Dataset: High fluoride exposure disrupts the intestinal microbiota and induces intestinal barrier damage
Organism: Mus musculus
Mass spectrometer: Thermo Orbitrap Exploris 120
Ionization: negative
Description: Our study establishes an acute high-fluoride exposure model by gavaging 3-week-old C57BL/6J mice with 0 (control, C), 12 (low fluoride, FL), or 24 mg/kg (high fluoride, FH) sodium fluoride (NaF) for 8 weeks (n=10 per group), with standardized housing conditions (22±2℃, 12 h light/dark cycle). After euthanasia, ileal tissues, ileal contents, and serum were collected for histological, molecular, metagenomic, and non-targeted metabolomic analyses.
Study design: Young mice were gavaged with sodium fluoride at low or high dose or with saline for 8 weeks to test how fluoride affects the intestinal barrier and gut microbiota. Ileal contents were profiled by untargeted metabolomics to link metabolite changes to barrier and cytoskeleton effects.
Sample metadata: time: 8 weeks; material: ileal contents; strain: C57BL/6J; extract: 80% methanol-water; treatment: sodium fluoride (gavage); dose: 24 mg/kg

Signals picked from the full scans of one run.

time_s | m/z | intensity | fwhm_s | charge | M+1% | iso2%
304 | 485.326 | 9.2e5 | 2 | 1 | 30 | -
304 | 962.634 | 8.1e5 | 2 | 1 | 60 | 26
304 | 531.332 | 5.9e5 | 3 | 1 | 30 | -
304 | 507.205 | 1.0e6 | 3 | 1 | 39 | -
304 | 389.269 | 4.8e5 | 3 | 1 | 30 | -
304 | 622.335 | 4.3e5 | 3 | 1 | 40 | -
304 | 449.253 | 4.7e5 | 3 | - | - | -
305 | 398.254 | 1.2e6 | 3 | 1 | 31 | -
305 | 325.201 | 1.1e6 | 3 | 1 | 23 | -
305 | 470.184 | 6.9e5 | 2 | 1 | 29 | -
305 | 426.204 | 4.3e5 | 9 | - | - | -
305 | 388.225 | 3.7e5 | 2 | - | - | -
305 | 387.253 | 1.4e6 | 3 | 1 | 31 | -
305 | 401.163 | 1.3e6 | 7 | - | - | -
305 | 505.189 | 4.8e5 | 3 | 1 | 43 | -
305 | 435.333 | 2.1e6 | 2 | 1 | 27 | -
305 | 795.540 | 5.7e5 | 2 | 1 | 65 | -
306 | 114.934 | 1.9e6 | 59 | - | - | -
306 | 425.200 | 1.6e6 | 10 | - | - | -
306 | 701.498 | 1.6e6 | 2 | 1 | 48 | 28
306 | 483.272 | 1.2e6 | 22 | - | - | -
306 | 513.088 | 1.1e6 | 2 | 1 | 45 | -
306 | 277.770 | 1.1e6 | 34 | - | - | -
306 | 474.079 | 9.9e5 | 3 | 1 | 22 | 105
306 | 279.767 | 9.9e5 | 35 | - | - | -
306 | 438.102 | 5.3e5 | 3 | - | - | -
306 | 214.859 | 5.3e5 | 69 | - | - | -
306 | 411.168 | 4.3e5 | 2 | - | - | -
306 | 729.408 | 4.2e5 | 2 | - | - | -
306 | 396.160 | 3.9e5 | 3 | - | - | -
306 | 457.170 | 3.9e5 | 2 | - | - | -
306 | 381.225 | 1.6e6 | 3 | 1 | 25 | -
306 | 461.168 | 1.5e6 | 3 | 1 | 28 | 34
306 | 432.137 | 1.0e6 | 3 | 1 | 31 | 39
306 | 411.147 | 1.3e6 | 3 | 1 | 34 | -
306 | 625.467 | 7.7e5 | 2 | 1 | 38 | -
306 | 917.473 | 7.6e5 | 3 | 1 | 46 | 21
306 | 400.215 | 5.0e5 | 6 | 1 | 24 | -
306 | 241.793 | 4.2e5 | 24 | - | - | -
306 | 514.284 | 4.0e5 | 27 | - | - | -
